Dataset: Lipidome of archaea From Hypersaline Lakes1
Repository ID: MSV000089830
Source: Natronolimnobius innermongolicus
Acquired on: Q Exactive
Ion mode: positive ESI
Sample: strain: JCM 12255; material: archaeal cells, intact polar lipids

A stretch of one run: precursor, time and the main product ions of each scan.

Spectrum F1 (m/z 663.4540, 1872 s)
1. 70.9306/302
2. 325.7157/307
3. 439.2030/1896
4. 495.2654/9999
5. 551.3289/7328
6. 607.3910/6376
7. 638.5543/305
8. 663.4534/5966

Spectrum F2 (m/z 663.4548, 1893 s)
1. 131.8661/283
2. 204.9661/341
3. 328.9276/312
4. 383.1408/428
5. 439.2027/1869
6. 495.2655/9999
7. 551.3282/6645
8. 591.5197/355
9. 607.3917/6703
10. 663.4528/5219

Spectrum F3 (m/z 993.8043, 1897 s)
1. 98.9846/6393
2. 173.0208/9999
3. 196.9087/2366
4. 270.9734/2386
5. 288.9843/4551
6. 443.0617/2303
7. 523.2961/2121
8. 638.8284/3171
9. 712.8859/3202
10. 912.7595/2187

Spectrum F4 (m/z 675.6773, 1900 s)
1. 70.9622/698
2. 168.1326/566
3. 244.1406/582
4. 294.1398/637
5. 303.3054/1445
6. 321.3141/1737
7. 338.3416/9999
8. 455.3199/605
9. 468.3827/608
10. 534.1432/619

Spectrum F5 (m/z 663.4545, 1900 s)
1. 57.0708/501
2. 322.3960/350
3. 439.2015/1993
4. 495.2650/9999
5. 551.3285/7001
6. 599.4972/328
7. 607.3907/5878
8. 638.6188/384
9. 657.5704/328
10. 663.4537/6357

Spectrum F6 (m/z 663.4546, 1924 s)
1. 70.9305/323
2. 72.8881/312
3. 110.8944/359
4. 325.9166/360
5. 392.9084/327
6. 439.2030/2223
7. 495.2656/9999
8. 551.3281/6840
9. 607.3910/6318
10. 663.4552/6650

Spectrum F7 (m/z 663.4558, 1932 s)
1. 119.9666/373
2. 197.0409/439
3. 439.2048/2917
4. 495.2654/9999
5. 551.3287/8510
6. 578.3419/370
7. 605.1821/356
8. 607.3904/7836
9. 639.3990/365
10. 663.4537/6752

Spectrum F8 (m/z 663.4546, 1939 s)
1. 70.9459/335
2. 110.8966/333
3. 326.0635/425
4. 439.2044/2153
5. 495.1969/655
6. 495.2660/9999
7. 551.3283/7182
8. 607.3908/6118
9. 638.6550/580
10. 663.4539/6557

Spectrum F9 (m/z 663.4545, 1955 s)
1. 131.9318/430
2. 197.0481/363
3. 325.8127/384
4. 439.2041/1780
5. 495.1970/696
6. 495.2652/9999
7. 551.3278/7470
8. 607.2939/441
9. 607.3914/7411
10. 663.4546/7162

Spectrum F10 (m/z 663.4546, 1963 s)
1. 131.9084/419
2. 159.9868/448
3. 383.1404/563
4. 439.2039/2573
5. 442.8761/472
6. 495.1981/565
7. 495.2660/9999
8. 551.3279/8681
9. 607.3917/7031
10. 663.4523/7987

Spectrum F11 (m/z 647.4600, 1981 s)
1. 90.0969/715
2. 175.7854/723
3. 197.0309/727
4. 338.3407/1035
5. 441.2935/936
6. 442.9342/729
7. 443.4031/788
8. 591.1214/767
9. 639.3389/817
10. 647.4592/9999

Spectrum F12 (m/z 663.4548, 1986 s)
1. 57.0705/406
2. 243.2773/376
3. 325.7516/495
4. 439.2018/2805
5. 495.2656/9999
6. 495.3383/601
7. 551.3277/8149
8. 607.3912/7997
9. 615.4788/370
10. 663.4530/7480

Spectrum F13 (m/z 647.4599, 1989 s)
1. 110.8574/665
2. 220.7502/717
3. 305.8176/729
4. 370.0700/732
5. 441.2884/1216
6. 443.5446/760
7. 509.3213/679
8. 623.4518/763
9. 637.2427/738
10. 647.4586/9999

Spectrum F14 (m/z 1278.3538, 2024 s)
1. 167.0556/3652
2. 225.0429/4345
3. 239.0948/9999
4. 299.0617/9750
5. 300.0615/2512
6. 355.0697/8974
7. 356.0699/3330
8. 357.0676/2563
9. 359.0286/4882
10. 429.0890/4899

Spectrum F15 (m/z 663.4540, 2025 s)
1. 95.9852/336
2. 297.0283/325
3. 354.0347/317
4. 439.2015/2239
5. 439.9663/390
6. 495.2652/9999
7. 551.3284/7909
8. 607.3915/7045
9. 650.2109/346
10. 663.4531/6113

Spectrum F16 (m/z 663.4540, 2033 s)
1. 51.9440/317
2. 96.9629/434
3. 112.8887/325
4. 166.0959/360
5. 439.2011/2387
6. 468.2831/400
7. 495.2657/9999
8. 551.3284/7480
9. 607.3922/7504
10. 663.4536/6645

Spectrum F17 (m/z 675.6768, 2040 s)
1. 97.1017/575
2. 111.1166/615
3. 116.8473/515
4. 196.9516/584
5. 303.3012/680
6. 321.3152/1941
7. 338.3414/9999
8. 350.2551/543
9. 412.7411/567
10. 638.4940/650

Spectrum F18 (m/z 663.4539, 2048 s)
1. 70.9407/372
2. 131.9717/364
3. 325.7533/327
4. 325.9276/350
5. 439.2018/2058
6. 495.2653/9999
7. 551.3282/7431
8. 607.3900/6484
9. 637.0268/327
10. 663.4539/6567

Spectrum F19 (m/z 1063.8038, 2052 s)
1. 270.9733/1133
2. 288.9849/1786
3. 325.8525/674
4. 426.7474/601
5. 443.8416/684
6. 638.5092/696
7. 861.1014/651
8. 875.3958/713
9. 997.9290/786
10. 1063.8004/9999

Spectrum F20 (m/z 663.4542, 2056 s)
1. 110.8765/391
2. 131.9999/395
3. 439.2021/2049
4. 495.2650/9999
5. 495.3364/508
6. 551.3290/6484
7. 606.0302/419
8. 607.3903/6718
9. 638.2006/380
10. 663.4551/5873

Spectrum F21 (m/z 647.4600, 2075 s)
1. 142.9777/604
2. 310.3128/606
3. 441.2943/1080
4. 443.4747/602
5. 647.4589/9999

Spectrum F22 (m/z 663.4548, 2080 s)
1. 57.0708/509
2. 197.0486/429
3. 325.7676/354
4. 439.2035/2353
5. 495.2654/9999
6. 538.3065/365
7. 551.3275/6889
8. 607.3924/7392
9. 638.6301/381
10. 663.4527/6669

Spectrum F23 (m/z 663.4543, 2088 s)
1. 57.0708/660
2. 325.8958/426
3. 439.2027/2971
4. 470.9318/362
5. 495.2655/9999
6. 551.3287/7597
7. 607.3911/6972
8. 610.3656/379
9. 639.0043/442
10. 663.4537/7338

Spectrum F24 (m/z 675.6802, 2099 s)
1. 97.1013/500
2. 110.9290/566
3. 111.1172/483
4. 174.2131/475
5. 288.8922/590
6. 303.3041/795
7. 321.3155/1059
8. 325.8751/601
9. 338.3415/9999
10. 638.9082/587

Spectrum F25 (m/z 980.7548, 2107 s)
1. 165.1275/525
2. 235.1694/364
3. 291.2317/9999
4. 329.2480/222
5. 347.2579/1527
6. 655.4937/2790
7. 963.7274/5156
8. 964.7313/255

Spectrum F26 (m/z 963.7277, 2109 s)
1. 165.1276/655
2. 235.1690/402
3. 291.2316/9999
4. 329.2478/316
5. 347.2587/999
6. 655.4929/2152
7. 712.6622/218
8. 963.7273/3535

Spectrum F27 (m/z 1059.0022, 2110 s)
1. 196.9472/649
2. 249.2608/613
3. 360.3236/1758
4. 406.3290/9999
5. 443.3754/644
6. 579.8603/593
7. 638.5251/809
8. 672.6024/616
9. 675.6644/1708
10. 712.7964/690

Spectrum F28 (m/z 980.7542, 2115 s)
1. 165.1275/482
2. 235.1690/325
3. 291.2316/9999
4. 329.2477/280
5. 347.2578/1575
6. 655.4926/2671
7. 963.7274/5478
8. 964.7338/220

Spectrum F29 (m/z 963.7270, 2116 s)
1. 109.0650/207
2. 165.1278/671
3. 235.1700/470
4. 291.2317/9999
5. 347.2585/1421
6. 655.4930/2344
7. 963.7286/3388

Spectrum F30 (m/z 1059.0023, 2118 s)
1. 101.9328/336
2. 197.1715/387
3. 325.7420/356
4. 360.3235/2209
5. 406.3288/9999
6. 407.3313/516
7. 492.0144/380
8. 675.6602/1053
9. 712.7908/397
10. 796.2162/361

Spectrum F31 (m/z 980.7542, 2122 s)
1. 165.1273/480
2. 235.1683/286
3. 291.2315/9999
4. 329.2473/273
5. 347.2581/1340
6. 655.4917/2430
7. 963.7271/5527
8. 964.7188/285

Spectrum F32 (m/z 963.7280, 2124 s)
1. 165.1278/775
2. 197.0519/592
3. 291.2318/9999
4. 347.2589/1371
5. 443.2112/638
6. 443.9119/583
7. 638.2735/648
8. 655.4952/1496
9. 712.7938/753
10. 963.7283/4165

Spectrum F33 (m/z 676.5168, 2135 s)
1. 70.9302/3032
2. 160.1038/3001
3. 338.3411/9999
4. 339.3449/5522

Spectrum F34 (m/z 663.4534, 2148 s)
1. 57.0709/379
2. 383.1391/751
3. 432.4412/331
4. 439.2029/2868
5. 495.2659/9999
6. 514.4078/365
7. 517.8214/321
8. 551.3284/7455
9. 607.3913/6908
10. 663.4523/6977

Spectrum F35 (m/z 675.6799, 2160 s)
1. 196.9671/856
2. 216.0861/889
3. 303.3060/1459
4. 321.3152/1144
5. 338.3412/9999
6. 376.8372/699
7. 608.4858/732
8. 637.4144/709
9. 637.8051/876
10. 638.6179/858

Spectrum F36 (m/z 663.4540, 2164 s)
1. 57.0707/323
2. 306.9294/323
3. 326.0025/317
4. 361.9019/391
5. 439.2026/2140
6. 495.2650/9999
7. 515.7140/326
8. 551.3281/7997
9. 607.3918/6723
10. 663.4534/6513

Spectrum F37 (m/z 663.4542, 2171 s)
1. 70.9298/373
2. 70.9745/314
3. 327.6614/361
4. 439.2023/2113
5. 443.6515/386
6. 457.1497/430
7. 495.2661/9999
8. 551.3284/6874
9. 607.3903/6313
10. 663.4526/5663

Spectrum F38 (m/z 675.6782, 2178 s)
1. 53.9040/453
2. 97.1018/715
3. 197.0553/805
4. 303.3037/917
5. 306.8955/704
6. 321.3152/1554
7. 338.3418/9999
8. 470.3986/704
9. 473.2401/771
10. 654.0978/709

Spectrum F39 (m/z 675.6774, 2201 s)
1. 85.8888/605
2. 97.1014/1084
3. 110.8556/622
4. 116.1498/571
5. 132.0036/731
6. 303.3019/992
7. 321.3146/1721
8. 325.6666/790
9. 325.7037/619
10. 338.3417/9999

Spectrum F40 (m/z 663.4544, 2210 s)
1. 57.0707/435
2. 189.8210/315
3. 197.1112/417
4. 325.8993/399
5. 439.2029/2247
6. 495.2652/9999
7. 551.2482/470
8. 551.3288/8310
9. 607.3912/7284
10. 663.4537/6557

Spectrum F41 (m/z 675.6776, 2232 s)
1. 70.9194/592
2. 78.0098/654
3. 83.0860/742
4. 114.8368/697
5. 249.2883/793
6. 303.3058/1087
7. 321.3152/1977
8. 338.3415/9999
9. 523.7130/726
10. 665.4211/842

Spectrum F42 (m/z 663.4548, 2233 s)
1. 70.9319/314
2. 439.2036/1835
3. 495.2653/9999
4. 520.5846/405
5. 551.2474/556
6. 551.3281/6796
7. 607.3915/6362
8. 638.4094/313
9. 638.8591/376
10. 663.4545/5878

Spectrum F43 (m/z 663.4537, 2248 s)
1. 57.0708/388
2. 154.1745/296
3. 254.8025/335
4. 439.2043/2406
5. 443.3047/349
6. 495.2656/9999
7. 551.3279/7997
8. 607.3909/7436
9. 638.0505/316
10. 663.4528/7143

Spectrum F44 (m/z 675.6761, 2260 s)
1. 55.0586/495
2. 69.9959/633
3. 237.8489/598
4. 303.3050/710
5. 321.3149/1465
6. 325.7928/703
7. 338.3419/9999
8. 443.5176/643
9. 443.9735/756

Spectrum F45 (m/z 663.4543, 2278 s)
1. 110.8804/291
2. 131.8256/341
3. 439.2004/2353
4. 440.2143/377
5. 443.4189/313
6. 495.2652/9999
7. 551.3288/6728
8. 578.0773/403
9. 607.3907/7118
10. 663.4532/6352

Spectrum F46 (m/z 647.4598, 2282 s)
1. 110.9164/737
2. 197.1357/678
3. 325.3900/746
4. 441.2912/1488
5. 552.6470/726
6. 647.4572/9999

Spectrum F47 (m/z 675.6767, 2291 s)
1. 51.9465/519
2. 70.9852/674
3. 196.9128/590
4. 197.1072/590
5. 198.9338/627
6. 252.7224/699
7. 303.3042/1440
8. 321.3174/1719
9. 338.3410/9999
10. 472.3036/679

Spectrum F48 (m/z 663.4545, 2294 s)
1. 57.0708/447
2. 131.9162/370
3. 196.8958/369
4. 197.0196/411
5. 439.2013/2522
6. 495.2661/9999
7. 551.3280/7817
8. 551.4129/398
9. 607.3909/7426
10. 663.4532/6572

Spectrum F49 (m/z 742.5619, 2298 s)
1. 70.9159/1698
2. 98.0803/2055
3. 110.8661/1985
4. 211.9876/1928
5. 364.2535/1825
6. 443.0073/2117
7. 712.7792/2397
8. 742.5622/9999

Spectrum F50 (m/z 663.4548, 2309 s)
1. 52.9535/260
2. 56.0089/276
3. 132.0333/337
4. 439.2030/2829
5. 495.1972/625
6. 495.2662/9999
7. 551.3286/8525
8. 607.3915/7109
9. 663.4526/7485

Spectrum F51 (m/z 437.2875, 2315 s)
1. 59.0472/737
2. 70.9222/695
3. 249.2298/789
4. 281.0862/832
5. 310.7246/813
6. 325.1157/805
7. 325.2531/858
8. 352.8564/812
9. 369.2992/1927
10. 437.2877/9999

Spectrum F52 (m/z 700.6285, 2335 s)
1. 50.9442/669
2. 55.0187/2213
3. 89.0060/817
4. 143.0161/9999
5. 161.0259/785
6. 325.7249/662
7. 413.3091/2514
8. 496.9480/682
9. 584.6984/626
10. 683.6019/1367

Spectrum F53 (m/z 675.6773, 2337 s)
1. 110.8461/945
2. 197.0438/730
3. 249.1995/760
4. 303.3044/1136
5. 321.3150/1593
6. 325.3540/732
7. 338.3413/9999
8. 442.8276/666
9. 443.2643/970
10. 547.5225/648

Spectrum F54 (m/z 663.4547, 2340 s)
1. 57.0708/665
2. 320.9203/344
3. 371.1501/383
4. 439.2031/2381
5. 495.2654/9999
6. 495.3385/491
7. 551.3289/7446
8. 607.3908/6801
9. 638.0912/663
10. 663.4541/6064

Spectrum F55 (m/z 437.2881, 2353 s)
1. 91.0665/606
2. 141.0362/696
3. 158.1345/708
4. 249.1927/633
5. 341.8168/777
6. 369.2984/1996
7. 437.2862/9999

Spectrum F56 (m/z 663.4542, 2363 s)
1. 57.0706/402
2. 197.0704/359
3. 325.2298/384
4. 343.6633/341
5. 439.2014/2485
6. 443.1051/446
7. 495.2658/9999
8. 551.3283/8271
9. 607.3917/7123
10. 663.4531/6884

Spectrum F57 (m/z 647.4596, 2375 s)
1. 245.8989/795
2. 325.7264/830
3. 325.8654/841
4. 441.2908/822
5. 443.1698/757
6. 443.3884/862
7. 443.8357/757
8. 638.5524/1135
9. 638.9331/1183
10. 647.4586/9999

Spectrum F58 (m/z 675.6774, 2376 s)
1. 58.9752/582
2. 74.9332/569
3. 97.1017/952
4. 101.8819/557
5. 185.1698/571
6. 261.9536/679
7. 280.9634/578
8. 303.3035/1009
9. 321.3157/1407
10. 338.3413/9999

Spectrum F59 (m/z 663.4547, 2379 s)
1. 57.0708/498
2. 177.9804/346
3. 260.0017/362
4. 439.2036/2258
5. 495.1970/649
6. 495.2658/9999
7. 551.3273/7231
8. 607.3917/6689
9. 613.9476/369
10. 663.4539/6547

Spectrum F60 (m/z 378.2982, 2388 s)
1. 95.0473/633
2. 110.8815/733
3. 110.9135/887
4. 110.9706/763
5. 122.8509/730
6. 204.1298/814
7. 332.2915/4641
8. 347.8046/761
9. 378.2948/9999

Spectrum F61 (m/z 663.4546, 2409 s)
1. 57.0707/399
2. 289.1819/373
3. 325.9626/391
4. 331.7305/372
5. 439.2035/2176
6. 495.2660/9999
7. 495.3387/556
8. 551.3280/8222
9. 607.3909/7499
10. 663.4547/6347

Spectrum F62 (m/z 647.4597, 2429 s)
1. 131.9614/799
2. 197.0226/734
3. 197.1537/712
4. 325.6930/707
5. 441.2924/766
6. 443.3134/771
7. 459.1315/726
8. 464.6632/714
9. 639.1453/1021
10. 647.4573/9999

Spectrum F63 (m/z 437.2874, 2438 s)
1. 197.2081/949
2. 236.9707/685
3. 326.0949/984
4. 369.2993/2737
5. 437.2874/9999

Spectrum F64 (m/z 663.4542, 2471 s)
1. 131.8830/381
2. 325.8123/569
3. 340.3936/379
4. 437.3341/376
5. 439.2049/2326
6. 495.2654/9999
7. 551.3294/7265
8. 607.3917/7240
9. 637.9470/355
10. 663.4540/6576

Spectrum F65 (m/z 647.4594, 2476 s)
1. 99.9350/488
2. 221.9804/579
3. 239.8090/612
4. 338.3411/1208
5. 443.2307/688
6. 443.8979/645
7. 647.4598/9999

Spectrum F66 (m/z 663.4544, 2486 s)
1. 57.0707/461
2. 199.2033/350
3. 325.9128/344
4. 392.1168/351
5. 439.2032/1942
6. 495.2661/9999
7. 495.3383/485
8. 551.3286/7323
9. 607.3907/6567
10. 663.4523/5903

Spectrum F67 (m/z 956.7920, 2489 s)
1. 165.1271/566
2. 235.1687/399
3. 291.2317/9999
4. 329.2479/408
5. 347.2585/1601
6. 631.5299/2622
7. 655.4926/1108
8. 712.6193/403
9. 900.6305/355
10. 939.7642/6562

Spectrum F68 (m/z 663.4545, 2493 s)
1. 70.9749/350
2. 70.9903/456
3. 143.8162/342
4. 321.2701/381
5. 439.2023/2431
6. 495.2660/9999
7. 551.3278/8027
8. 607.3914/7289
9. 639.4324/358
10. 663.4534/6142

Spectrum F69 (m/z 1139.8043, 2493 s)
1. 120.8978/534
2. 173.0127/624
3. 179.9933/603
4. 207.9884/9999
5. 311.2684/603
6. 323.0518/4951
7. 712.6332/1080
8. 756.1288/664

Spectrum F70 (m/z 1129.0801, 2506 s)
1. 131.8621/346
2. 196.8597/316
3. 249.1504/281
4. 249.2334/377
5. 299.0825/286
6. 360.3242/2107
7. 406.3294/9999
8. 638.0654/365
9. 745.7393/1649
10. 934.4849/306

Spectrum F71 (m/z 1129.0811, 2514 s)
1. 196.9549/331
2. 360.3230/2352
3. 406.3294/9999
4. 407.3307/282
5. 496.7983/272
6. 638.7255/293
7. 712.2923/348
8. 738.8652/272
9. 745.7408/1365
10. 974.5644/341

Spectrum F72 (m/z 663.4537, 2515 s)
1. 57.0709/375
2. 197.1149/379
3. 383.1388/442
4. 439.2025/2968
5. 495.2649/9999
6. 551.3286/6542
7. 579.3562/349
8. 607.3903/6508
9. 639.0196/368
10. 663.4521/6025

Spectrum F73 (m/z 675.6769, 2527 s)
1. 159.1389/613
2. 213.9120/641
3. 214.0857/626
4. 303.3070/1014
5. 321.3152/1405
6. 325.9921/623
7. 338.3412/9999
8. 480.2901/622
9. 598.3328/588
10. 638.9503/833

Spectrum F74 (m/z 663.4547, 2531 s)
1. 136.9254/325
2. 247.8031/320
3. 354.9897/323
4. 439.2024/2054
5. 443.6591/411
6. 460.7574/328
7. 495.2654/9999
8. 551.3293/7201
9. 607.3909/8002
10. 663.4536/6811

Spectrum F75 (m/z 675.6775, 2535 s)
1. 111.0662/623
2. 127.8921/566
3. 135.1165/789
4. 153.9616/572
5. 303.3027/1152
6. 321.3150/1705
7. 325.9157/747
8. 338.3416/9999
9. 492.0367/770
10. 492.4705/666

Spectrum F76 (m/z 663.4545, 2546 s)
1. 57.0709/418
2. 101.0526/366
3. 179.9793/362
4. 439.2026/2361
5. 495.2657/9999
6. 551.3292/7948
7. 607.3922/7450
8. 638.9919/376
9. 650.6649/330
10. 663.4545/6337

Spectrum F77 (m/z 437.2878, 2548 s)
1. 62.9659/509
2. 110.9242/730
3. 131.9369/705
4. 261.1767/667
5. 318.3856/607
6. 326.0505/867
7. 367.9862/645
8. 369.2989/1777
9. 437.2861/9999

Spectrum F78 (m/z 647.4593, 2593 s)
1. 86.9112/754
2. 110.8922/1045
3. 220.9497/776
4. 249.2205/909
5. 310.3099/923
6. 404.8632/783
7. 441.2919/1117
8. 638.2539/773
9. 639.0384/914
10. 647.4595/9999

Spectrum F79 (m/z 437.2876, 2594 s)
1. 50.9364/537
2. 105.1370/598
3. 197.8190/768
4. 244.7594/695
5. 336.1581/718
6. 369.2996/1726
7. 437.2874/9999

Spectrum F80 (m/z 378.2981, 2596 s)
1. 178.8682/753
2. 313.3741/677
3. 332.2920/4746
4. 378.2956/9999

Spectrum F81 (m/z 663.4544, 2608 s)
1. 196.9276/331
2. 351.8222/392
3. 439.2047/1998
4. 443.4705/381
5. 495.2654/9999
6. 508.5218/346
7. 523.9782/367
8. 551.3286/7621
9. 607.3911/6669
10. 663.4536/6259

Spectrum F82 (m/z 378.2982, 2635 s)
1. 62.0045/667
2. 100.1314/574
3. 278.9260/749
4. 332.2915/3906
5. 337.9732/1351
6. 378.2958/9999

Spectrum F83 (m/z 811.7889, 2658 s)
1. 57.0708/704
2. 95.0860/618
3. 462.8902/671
4. 537.4895/750
5. 538.4922/3667
6. 551.5051/800
7. 552.5076/1865
8. 566.5249/814
9. 712.8898/721
10. 811.7866/9999

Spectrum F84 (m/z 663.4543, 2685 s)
1. 57.0706/465
2. 159.1110/278
3. 422.9284/342
4. 439.2031/2688
5. 456.8687/303
6. 495.2651/9999
7. 551.3286/7143
8. 607.3909/7006
9. 663.4548/6650

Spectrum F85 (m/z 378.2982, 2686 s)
1. 51.8948/554
2. 73.0668/628
3. 100.8974/609
4. 119.8804/614
5. 177.1687/590
6. 201.0285/669
7. 332.2924/4670
8. 337.9752/983
9. 378.2961/9999

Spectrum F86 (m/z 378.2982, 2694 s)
1. 124.9239/718
2. 131.9438/653
3. 265.2908/726
4. 325.7927/717
5. 332.2928/4709
6. 337.9739/1074
7. 338.8804/634
8. 361.4005/668
9. 365.3994/734
10. 378.2957/9999

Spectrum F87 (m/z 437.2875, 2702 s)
1. 104.9736/578
2. 113.0910/587
3. 128.9564/667
4. 249.2907/707
5. 369.2993/1937
6. 437.2870/9999

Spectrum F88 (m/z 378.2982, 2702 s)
1. 51.9909/491
2. 63.0728/515
3. 66.0864/531
4. 80.0827/510
5. 249.2437/796
6. 332.2932/4384
7. 378.2960/9999

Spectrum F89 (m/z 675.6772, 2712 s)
1. 70.9946/520
2. 135.8829/536
3. 198.1190/497
4. 249.2866/495
5. 303.3041/1474
6. 321.3156/1667
7. 325.3075/598
8. 338.3418/9999
9. 443.4128/657
10. 498.8665/555

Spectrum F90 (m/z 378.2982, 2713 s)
1. 251.7567/640
2. 279.8315/650
3. 311.9583/712
4. 332.2928/4191
5. 337.9754/1142
6. 378.2964/9999

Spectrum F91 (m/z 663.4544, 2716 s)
1. 50.9558/253
2. 253.7200/332
3. 315.7172/318
4. 355.1305/325
5. 439.2028/2822
6. 495.2657/9999
7. 551.3289/8534
8. 607.3914/7133
9. 663.4525/6821

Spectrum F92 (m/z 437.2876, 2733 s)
1. 156.0335/716
2. 163.9855/694
3. 197.0924/936
4. 249.2939/661
5. 369.3010/1672
6. 437.2871/9999

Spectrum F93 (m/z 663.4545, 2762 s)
1. 57.0707/353
2. 70.9541/320
3. 131.9912/311
4. 439.2028/2099
5. 495.2664/9999
6. 551.3282/8012
7. 602.8004/337
8. 607.3917/7031
9. 639.0929/345
10. 663.4533/7094

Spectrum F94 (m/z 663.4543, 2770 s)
1. 57.0707/452
2. 225.1629/404
3. 439.2028/2529
4. 443.3479/367
5. 495.2656/9999
6. 551.3280/8075
7. 578.9719/350
8. 607.3915/7597
9. 638.9112/491
10. 663.4528/6552

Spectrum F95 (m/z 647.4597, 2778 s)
1. 78.8950/425
2. 131.8890/734
3. 249.3120/538
4. 325.8203/638
5. 325.8640/641
6. 338.3407/1039
7. 441.2883/740
8. 503.8464/528
9. 647.4592/9999

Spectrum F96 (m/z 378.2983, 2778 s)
1. 115.1154/662
2. 127.8510/686
3. 131.8403/695
4. 195.7820/691
5. 199.2366/713
6. 264.7982/776
7. 325.8580/823
8. 332.2926/4687
9. 337.9748/1105
10. 378.2965/9999

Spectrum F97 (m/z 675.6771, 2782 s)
1. 109.1018/592
2. 321.3153/1248
3. 338.3417/9999
4. 362.7815/608
5. 389.4707/723
6. 427.0106/708
7. 576.9608/592
8. 586.9230/635
9. 638.3613/655
10. 638.8340/712

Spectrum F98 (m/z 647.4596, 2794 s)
1. 96.8713/583
2. 130.8436/583
3. 150.9603/617
4. 241.9497/765
5. 285.9620/672
6. 310.3136/1089
7. 441.2936/1068
8. 647.4586/9999

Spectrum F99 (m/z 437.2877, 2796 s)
1. 70.9494/617
2. 110.8751/637
3. 122.9344/598
4. 131.8921/579
5. 197.1640/638
6. 221.0710/598
7. 325.7378/860
8. 369.3001/2204
9. 391.2794/978
10. 437.2874/9999

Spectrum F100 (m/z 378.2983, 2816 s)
1. 75.0553/685
2. 94.8836/752
3. 131.8507/882
4. 196.9697/765
5. 197.0453/943
6. 295.9306/724
7. 332.2917/4382
8. 337.9744/1169
9. 378.2963/9999

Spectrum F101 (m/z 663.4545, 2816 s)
1. 131.9124/330
2. 283.0345/348
3. 439.2016/2207
4. 443.1355/373
5. 495.2652/9999
6. 551.3283/8402
7. 607.3919/7338
8. 638.1228/400
9. 640.1344/326
10. 663.4533/5634

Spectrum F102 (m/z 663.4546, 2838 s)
1. 57.0709/507
2. 325.9131/414
3. 439.2029/3049
4. 443.4372/406
5. 443.6698/398
6. 495.2662/9999
7. 551.2468/590
8. 551.3284/7426
9. 607.3913/6269
10. 663.4547/6313

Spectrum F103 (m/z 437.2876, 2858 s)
1. 50.9724/511
2. 86.0696/545
3. 197.1375/637
4. 210.2584/623
5. 299.9189/743
6. 325.6571/580
7. 325.7778/748
8. 355.6788/727
9. 369.3008/1804
10. 437.2867/9999

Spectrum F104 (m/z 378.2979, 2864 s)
1. 77.0463/554
2. 223.9512/571
3. 249.2837/565
4. 332.2926/4841
5. 337.9760/1420
6. 345.0761/634
7. 378.2971/9999

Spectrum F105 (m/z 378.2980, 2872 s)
1. 70.9525/650
2. 100.0681/735
3. 176.8843/684
4. 183.0438/614
5. 296.9905/642
6. 325.7496/1075
7. 332.2921/5214
8. 337.9757/1538
9. 358.3070/691
10. 378.2967/9999

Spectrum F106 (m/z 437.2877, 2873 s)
1. 57.0586/575
2. 66.0204/580
3. 108.0937/583
4. 316.7953/603
5. 369.2985/2196
6. 437.2874/9999

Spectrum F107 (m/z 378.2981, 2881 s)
1. 157.0392/615
2. 167.8239/685
3. 214.8233/615
4. 266.9595/619
5. 332.2924/4292
6. 337.9745/1219
7. 378.2955/9999

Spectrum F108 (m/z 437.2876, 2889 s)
1. 56.0007/520
2. 111.9037/662
3. 325.9071/1008
4. 369.3009/2082
5. 391.2823/885
6. 437.2884/9999

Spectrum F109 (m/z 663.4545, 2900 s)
1. 70.9772/288
2. 131.9770/337
3. 132.0115/319
4. 197.1040/289
5. 439.2026/2561
6. 495.2660/9999
7. 495.3383/516
8. 551.3278/7948
9. 607.3912/7563
10. 663.4533/6659

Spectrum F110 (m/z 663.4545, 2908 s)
1. 70.9125/265
2. 318.9618/322
3. 439.2060/2156
4. 495.2659/9999
5. 551.3282/8134
6. 596.3926/332
7. 607.3909/7294
8. 663.4532/7016

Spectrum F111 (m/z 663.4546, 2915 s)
1. 57.0709/362
2. 196.8786/340
3. 364.1723/382
4. 439.2019/1958
5. 443.3360/361
6. 495.2657/9999
7. 551.3289/8920
8. 607.3920/8168
9. 638.0779/370
10. 663.4532/6552

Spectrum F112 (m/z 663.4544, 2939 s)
1. 57.0708/329
2. 105.8451/275
3. 191.1951/265
4. 387.2223/429
5. 439.2024/2502
6. 459.2680/297
7. 495.2657/9999
8. 551.3286/7060
9. 607.3911/7655
10. 663.4550/6762

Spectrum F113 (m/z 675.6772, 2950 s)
1. 88.9027/651
2. 95.0867/626
3. 238.9132/624
4. 303.3040/674
5. 321.3153/1863
6. 338.3415/9999
7. 461.5024/764
8. 604.6708/583
9. 638.8860/744
10. 666.2220/701

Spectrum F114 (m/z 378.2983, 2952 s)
1. 70.9217/637
2. 283.9496/649
3. 332.2925/5122
4. 337.9735/1068
5. 378.2965/9999

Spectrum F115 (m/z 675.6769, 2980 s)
1. 63.9358/554
2. 87.9100/660
3. 97.1018/820
4. 238.9593/683
5. 284.9416/699
6. 303.3050/861
7. 321.3157/1592
8. 338.3413/9999
9. 641.2475/1022

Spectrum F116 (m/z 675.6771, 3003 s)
1. 52.0497/444
2. 57.0708/487
3. 63.0608/467
4. 97.1015/565
5. 133.1464/495
6. 263.8914/546
7. 303.3040/1089
8. 321.3152/1782
9. 338.3412/9999
10. 655.7776/578

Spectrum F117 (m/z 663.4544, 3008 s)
1. 269.0286/299
2. 325.9176/359
3. 382.1599/295
4. 439.2044/2279
5. 443.2436/403
6. 495.2655/9999
7. 551.3285/6264
8. 607.3908/6498
9. 638.6381/440
10. 663.4543/5580

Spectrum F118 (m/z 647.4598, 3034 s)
1. 54.0737/568
2. 148.0780/604
3. 188.8841/596
4. 197.1967/640
5. 219.1104/595
6. 338.3440/1272
7. 571.6417/704
8. 637.7334/736
9. 647.4603/9999
